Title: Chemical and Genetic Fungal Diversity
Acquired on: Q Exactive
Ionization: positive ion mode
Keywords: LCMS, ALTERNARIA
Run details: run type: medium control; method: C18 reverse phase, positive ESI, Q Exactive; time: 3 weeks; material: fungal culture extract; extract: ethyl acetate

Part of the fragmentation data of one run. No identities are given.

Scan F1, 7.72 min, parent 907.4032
135.0805|1; 280.1309|8; 282.1465|45; 283.1500|4; 298.1413|20;
299.1488|22; 300.1530|2; 323.1729|3; 340.1758|1; 372.0869|4;
583.1853|2; 608.2545|9; 609.2572|2; 613.2325|21; 614.2358|5;
631.2455|3; 649.2780|1; 907.4034|100

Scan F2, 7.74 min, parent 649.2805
608.2542|100; 609.2563|19; 626.2637|2; 649.2802|13

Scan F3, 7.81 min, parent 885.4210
608.2540|100; 609.2563|25; 649.2802|19; 650.2828|5

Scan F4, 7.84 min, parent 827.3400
184.0736|3; 262.2536|3; 282.1467|3; 299.1491|9; 608.2542|100;
609.2565|23; 626.2644|3; 649.2800|18; 650.2834|5; 827.3409|23

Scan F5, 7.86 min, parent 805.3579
146.9817|3; 184.0737|3; 608.2543|100; 609.2563|26; 626.2646|3;
649.2802|22; 650.2831|6

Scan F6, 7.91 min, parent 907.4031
135.0804|1; 280.1309|8; 282.1465|43; 283.1499|4; 298.1413|20;
299.1487|21; 300.1526|3; 323.1727|3; 340.1754|1; 372.0870|4;
583.1849|2; 608.2543|8; 609.2581|1; 613.2325|20; 614.2358|5;
631.2439|3; 649.2789|1; 907.4028|100

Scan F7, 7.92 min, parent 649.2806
608.2542|100; 609.2565|21; 649.2802|13

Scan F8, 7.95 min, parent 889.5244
608.2542|100; 609.2563|23; 626.2642|2; 649.2804|21; 650.2833|6

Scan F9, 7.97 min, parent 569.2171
334.1101|4; 430.1185|2; 435.1341|3; 439.0957|2; 472.1288|3;
495.1575|4; 528.1921|100; 529.1950|20; 569.2181|17

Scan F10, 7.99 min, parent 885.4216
608.2539|100; 609.2561|23; 649.2800|16; 650.2826|4

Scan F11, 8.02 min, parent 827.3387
184.0734|3; 262.2529|4; 282.1462|4; 299.1495|8; 608.2543|100;
609.2567|24; 626.2645|3; 649.2805|19; 650.2836|5; 827.3408|23

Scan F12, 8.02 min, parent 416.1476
58.0643|17; 58.0676|6; 119.0839|16; 134.0947|8; 156.1021|9;
168.1020|7; 200.0919|26; 214.1075|10; 312.1707|11; 352.1046|9;
370.1158|67; 371.1189|8; 375.1208|37; 380.2589|7; 393.1322|100;
394.1350|14; 398.2684|32; 416.1482|65

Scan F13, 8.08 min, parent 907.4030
280.1309|8; 282.1464|43; 283.1500|4; 298.1412|19; 299.1487|21;
300.1528|2; 323.1729|2; 340.1751|1; 372.0869|4; 389.0886|1;
583.1839|2; 608.2538|7; 609.2569|2; 613.2324|19; 614.2352|4;
631.2435|2; 907.4030|100

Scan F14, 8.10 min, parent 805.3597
86.0965|4; 146.9818|7; 184.0735|4; 608.2544|100; 609.2567|25;
623.5016|2; 626.2651|3; 649.2804|22; 650.2838|7

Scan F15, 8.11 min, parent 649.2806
608.2545|100; 609.2568|20; 626.2642|2; 649.2806|11

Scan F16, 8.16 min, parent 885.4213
608.2542|100; 609.2565|22; 626.2645|2; 649.2805|14; 650.2830|4

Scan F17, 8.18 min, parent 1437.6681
280.1309|3; 282.1465|13; 283.1499|2; 298.1414|5; 299.1485|6;
608.2541|4; 613.2326|10; 614.2357|4; 907.4028|100; 908.4059|60;
909.4081|6

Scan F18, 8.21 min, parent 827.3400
184.0737|4; 262.2532|5; 282.1470|4; 299.1494|9; 608.2546|100;
609.2565|26; 626.2621|3; 649.2806|20; 650.2831|5; 827.3386|23

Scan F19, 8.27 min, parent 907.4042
280.1307|8; 282.1464|42; 283.1499|4; 298.1412|19; 299.1487|20;
300.1530|2; 305.9801|2; 323.1727|3; 340.1754|1; 372.0870|3;
583.1837|2; 608.2539|8; 609.2557|2; 613.2324|19; 614.2352|4;
631.2424|2; 649.2782|1; 907.4026|100

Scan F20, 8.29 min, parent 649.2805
608.2541|100; 609.2564|20; 626.2639|2; 649.2799|12

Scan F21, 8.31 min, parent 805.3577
86.0951|2; 146.9799|4; 184.0734|5; 608.2543|100; 609.2566|26;
626.2648|2; 649.2805|24; 650.2839|6

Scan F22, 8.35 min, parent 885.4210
608.2539|100; 609.2562|23; 626.2642|2; 649.2799|13; 650.2826|3

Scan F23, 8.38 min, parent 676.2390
184.0735|3; 282.1464|6; 299.1491|15; 309.2788|8; 608.2543|100;
609.2567|24; 626.2652|2; 634.2469|24; 635.2408|53; 636.2427|12;
649.2805|18; 650.2827|5; 676.2410|49

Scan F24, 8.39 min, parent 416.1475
58.0654|3; 119.0856|3; 200.0918|3; 271.2058|3; 352.1046|8;
370.1157|61; 371.1189|7; 375.1207|38; 376.1237|5; 393.1317|100;
394.1347|13; 398.2680|4; 416.1477|41

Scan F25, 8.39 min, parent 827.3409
282.1464|4; 299.1491|10; 608.2542|100; 609.2564|23; 626.2646|2;
649.2802|15; 650.2825|4; 827.3406|22

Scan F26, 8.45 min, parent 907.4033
280.1308|8; 281.1356|1; 282.1464|46; 283.1499|5; 298.1413|21;
299.1487|21; 300.1529|2; 305.9808|1; 323.1732|2; 340.1757|1;
372.0869|4; 583.1829|2; 608.2540|7; 609.2579|2; 613.2325|19;
614.2357|4; 631.2431|2; 907.4031|100

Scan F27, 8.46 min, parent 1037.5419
135.0804|7; 184.0734|18; 232.0943|7; 416.1394|7; 444.1343|6;
513.1650|7; 518.2076|15; 529.1993|12; 608.2543|66; 609.2568|21;
649.2797|15; 650.2821|8; 671.3142|16; 689.3232|13; 742.3631|64;
743.3665|13; 760.3730|100; 761.3766|21

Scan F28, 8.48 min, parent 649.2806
184.0734|2; 608.2541|100; 609.2563|19; 649.2802|12

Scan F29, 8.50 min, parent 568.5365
60.0446|3; 72.0809|3; 81.0699|4; 102.0916|3; 113.0961|5;
123.1169|5; 170.1540|100; 171.1573|5; 184.1696|4; 266.2845|4;
284.2948|12; 311.2942|4; 334.1101|3; 368.3522|11; 382.3674|5;
528.1918|72; 550.5563|13; 568.5405|96

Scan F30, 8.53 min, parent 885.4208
608.2538|100; 609.2560|23; 626.2637|2; 649.2800|11; 650.2828|3

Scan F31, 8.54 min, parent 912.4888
140.0341|6; 278.1751|100; 279.1782|6; 282.1460|8; 299.1490|12;
412.1567|18; 430.1666|7; 484.2142|23; 485.2175|5; 501.2177|11;
502.2249|13; 525.2408|8; 608.2539|93; 609.2540|20; 649.2808|16;
841.4433|13; 869.4783|6; 912.4948|91

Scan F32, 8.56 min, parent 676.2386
184.0732|5; 282.1465|6; 299.1493|14; 608.2544|100; 609.2568|22;
626.2646|2; 633.2468|2; 634.2472|27; 635.2408|56; 636.2427|11;
649.2807|22; 650.2816|5; 676.2408|46

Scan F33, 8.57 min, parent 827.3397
184.0736|6; 262.2533|6; 282.1464|4; 299.1493|9; 607.2625|2;
608.2544|100; 609.2569|22; 649.2806|21; 650.2824|6; 827.3398|26

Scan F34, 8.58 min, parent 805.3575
86.0965|3; 146.9818|5; 184.0734|6; 608.2544|100; 609.2565|25;
626.2641|3; 649.2805|24; 650.2833|7

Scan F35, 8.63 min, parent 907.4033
280.1308|7; 281.1347|1; 282.1464|38; 283.1498|4; 298.1412|16;
299.1487|17; 300.1525|2; 305.9804|2; 323.1729|2; 372.0872|3;
583.1849|2; 608.2539|7; 609.2576|1; 613.2325|17; 614.2360|4;
631.2430|2; 649.2800|1; 907.4026|100

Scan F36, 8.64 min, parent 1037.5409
184.0734|28; 232.0943|7; 416.1392|9; 444.1344|8; 513.1636|9;
518.2079|18; 529.1985|12; 545.1938|6; 608.2540|76; 609.2566|24;
649.2795|19; 650.2819|8; 671.3136|20; 689.3235|16; 742.3628|68;
743.3663|15; 760.3727|100; 761.3756|21

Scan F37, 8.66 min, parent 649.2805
608.2538|100; 609.2560|19; 626.2640|2; 649.2798|13

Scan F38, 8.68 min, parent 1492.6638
184.0733|5; 606.2560|4; 607.2603|3; 608.2537|100; 609.2559|14;
626.2633|3; 649.2798|22; 650.2822|4; 938.3531|3; 939.3564|5;
940.3469|68; 941.3491|13; 1492.6693|61

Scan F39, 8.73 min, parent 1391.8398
606.2581|4; 607.2612|2; 608.2542|100; 609.2563|18; 626.2646|3;
649.2804|24; 650.2831|5; 1391.8385|30

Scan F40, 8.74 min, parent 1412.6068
606.2558|3; 607.2617|3; 608.2542|100; 609.2565|17; 626.2642|3;
649.2803|25; 650.2833|5; 860.2850|12; 861.2905|2; 1412.6029|27

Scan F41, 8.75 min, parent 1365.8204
606.2573|6; 607.2610|3; 608.2540|100; 609.2562|20; 626.2637|3;
649.2799|24; 650.2830|6; 1365.8210|30

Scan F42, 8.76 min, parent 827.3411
81.0699|2; 87.0441|3; 89.0597|2; 184.0732|7; 262.2531|10;
282.1469|4; 299.1490|9; 309.2781|3; 311.2946|16; 312.2977|3;
608.2543|100; 609.2562|23; 626.2640|3; 649.2802|23; 650.2845|6;
827.3404|27

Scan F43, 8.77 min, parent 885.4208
608.2539|100; 609.2562|21; 649.2800|12; 650.2827|3

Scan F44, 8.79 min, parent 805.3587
86.0954|2; 146.9818|5; 184.0734|6; 278.1750|2; 608.2542|100;
609.2562|27; 626.2625|3; 649.2802|25; 650.2833|8

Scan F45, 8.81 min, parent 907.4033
104.1070|1; 280.1308|8; 282.1464|43; 283.1499|5; 298.1413|18;
299.1486|20; 300.1527|2; 305.9804|3; 323.1729|3; 340.1749|1;
372.0867|3; 583.1854|2; 608.2540|7; 609.2574|2; 613.2323|19;
614.2360|4; 631.2441|2; 907.4025|100

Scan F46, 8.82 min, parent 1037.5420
184.0733|34; 232.0943|9; 416.1391|9; 444.1339|7; 513.1660|8;
518.2074|15; 529.1995|12; 545.1960|7; 608.2540|77; 609.2560|31;
649.2796|20; 650.2812|9; 671.3127|17; 689.3232|16; 742.3627|73;
743.3676|18; 760.3726|100; 761.3755|24

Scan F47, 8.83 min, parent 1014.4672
540.1927|2; 608.2540|100; 609.2563|22; 626.2646|3; 649.2800|26;
650.2831|7; 817.3575|3

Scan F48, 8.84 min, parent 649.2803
608.2538|100; 609.2559|20; 626.2640|2; 649.2798|12

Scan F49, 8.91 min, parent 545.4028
177.0883|100; 178.0925|3; 185.0810|3; 193.1198|3; 207.0989|52;
208.1021|2; 253.1408|12; 283.1512|15; 329.1931|8; 437.3232|5

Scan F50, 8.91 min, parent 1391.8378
606.2574|3; 607.2602|2; 608.2538|100; 609.2560|41; 610.2584|7;
626.2640|2; 649.2798|25; 650.2828|11; 1391.8340|34

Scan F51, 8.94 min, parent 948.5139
67.0544|2; 81.0700|3; 95.0856|3; 99.0805|3; 109.0285|8;
163.0389|3; 184.0731|3; 280.1311|5; 282.1465|27; 283.1499|3;
298.1414|11; 299.1487|13; 372.0873|2; 608.2548|7; 613.2330|14;
614.2349|4; 907.4030|100; 908.4065|44

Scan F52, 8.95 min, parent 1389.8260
606.2579|5; 607.2611|2; 608.2538|100; 609.2560|14; 626.2639|2;
649.2799|25; 650.2828|4; 1389.8221|31

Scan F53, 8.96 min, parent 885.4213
608.2538|100; 609.2560|23; 626.2640|2; 649.2797|11; 650.2827|3

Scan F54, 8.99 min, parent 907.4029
109.0284|1; 280.1307|8; 282.1463|45; 283.1497|4; 298.1411|20;
299.1486|21; 300.1529|2; 305.9799|2; 323.1725|3; 340.1747|1;
372.0865|4; 583.1852|2; 608.2535|7; 609.2568|1; 613.2321|21;
614.2350|4; 631.2429|3; 907.4022|100

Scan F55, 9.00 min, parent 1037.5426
184.0734|31; 232.0944|12; 416.1382|10; 444.1349|9; 513.1656|10;
518.2076|16; 529.1991|13; 608.2541|91; 609.2565|36; 649.2797|21;
650.2811|12; 671.3136|16; 689.3233|15; 742.3631|75; 743.3666|16;
760.3730|100; 761.3765|20; 828.3445|9

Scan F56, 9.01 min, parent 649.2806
608.2540|100; 609.2563|22; 649.2803|12

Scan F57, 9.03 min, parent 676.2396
184.0733|6; 282.1465|5; 299.1491|13; 300.1521|2; 608.2542|100;
609.2563|23; 626.2637|2; 634.2468|25; 635.2408|56; 636.2432|13;
649.2802|23; 650.2825|6; 676.2408|50

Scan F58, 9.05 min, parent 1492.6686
184.0732|2; 608.2533|100; 609.2554|34; 610.2580|3; 649.2794|23;
650.2821|9; 940.3464|58; 941.3486|33; 942.3505|3; 1492.6686|33

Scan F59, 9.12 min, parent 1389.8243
606.2571|4; 607.2610|3; 608.2538|100; 609.2559|16; 626.2640|2;
649.2800|25; 650.2825|5; 1389.8220|30

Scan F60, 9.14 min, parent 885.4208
608.2537|100; 609.2560|23; 649.2797|11; 650.2822|3

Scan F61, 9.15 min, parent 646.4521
161.0597|5; 175.0753|7; 203.0702|19; 221.0809|13; 249.0757|9;
249.1480|6; 277.1433|25; 280.1544|6; 295.0815|5; 305.1383|15;
323.1488|6; 351.2161|7; 369.1541|5; 379.2115|20; 425.2873|5;
453.2845|6; 586.4075|5; 606.2585|100

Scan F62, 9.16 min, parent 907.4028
104.1071|1; 278.1748|2; 280.1308|8; 282.1463|44; 283.1497|5;
298.1412|20; 299.1486|20; 300.1531|2; 305.9803|2; 323.1730|2;
372.0865|4; 583.1852|2; 608.2541|7; 609.2563|2; 613.2323|19;
614.2359|4; 631.2440|2; 907.4027|100

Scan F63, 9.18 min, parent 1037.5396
184.0734|30; 232.0943|9; 416.1389|10; 444.1341|9; 513.1654|9;
518.2070|16; 529.1987|15; 608.2541|83; 609.2565|30; 649.2797|19;
650.2821|10; 671.3137|18; 689.3231|16; 742.3627|72; 743.3662|17;
760.3726|100; 761.3753|24; 828.3450|8

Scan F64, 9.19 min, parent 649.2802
608.2540|100; 609.2562|19; 649.2803|13

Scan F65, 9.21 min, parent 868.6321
67.0543|4; 73.0285|3; 81.0699|2; 95.0855|3; 109.1012|6;
184.0736|3; 199.1329|96; 200.1362|6; 278.1756|2; 283.2630|100;
284.2664|10; 592.2449|2; 608.2540|19; 649.2795|4; 868.6304|6

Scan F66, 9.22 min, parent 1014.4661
540.1919|2; 608.2540|100; 609.2561|21; 626.2635|2; 649.2799|26;
650.2831|6; 817.3586|3

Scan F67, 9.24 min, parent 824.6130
67.0544|4; 73.0285|4; 109.1013|6; 199.1330|95; 200.1365|7;
283.2632|100; 284.2666|12; 824.6085|5

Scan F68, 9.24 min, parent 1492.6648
184.0734|2; 606.2564|3; 607.2614|2; 608.2538|100; 609.2560|15;
626.2642|2; 649.2800|23; 650.2824|4; 938.3538|2; 939.3569|5;
940.3472|68; 941.3491|14; 1492.6694|54

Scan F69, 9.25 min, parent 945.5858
608.2540|100; 609.2562|18; 626.2646|2; 649.2802|27; 650.2827|6

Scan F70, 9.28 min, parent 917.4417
259.1693|7; 260.1724|4; 262.1801|4; 278.1748|4; 607.2587|2;
608.2539|100; 609.2562|22; 626.2631|3; 640.2800|10; 649.2799|28;
650.2825|7

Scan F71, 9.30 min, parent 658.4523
187.0753|48; 215.0703|89; 217.0860|40; 219.0651|69; 233.0808|100;
235.0963|39; 261.0758|82; 263.0914|83; 275.1277|36; 279.0863|70;
289.1433|93; 307.0811|73; 317.1383|95; 325.0916|86; 335.1487|56;
381.1541|71; 391.2114|86; 437.2166|59

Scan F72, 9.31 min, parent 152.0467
78.9987|4; 88.0042|35; 89.0019|10; 97.0096|8; 98.0073|2;
100.0141|6; 111.0201|100; 112.0177|28; 115.9639|7; 133.9745|4;
138.9800|4

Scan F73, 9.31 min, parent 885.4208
608.2537|100; 609.2560|24; 649.2797|11; 650.2825|3

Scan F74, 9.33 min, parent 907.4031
280.1308|9; 281.1349|1; 282.1464|50; 283.1498|6; 298.1412|23;
299.1486|24; 300.1527|3; 323.1728|3; 340.1753|1; 372.0867|4;
389.0888|1; 583.1849|2; 608.2542|8; 609.2568|2; 613.2324|21;
614.2353|5; 631.2431|3; 907.4030|100
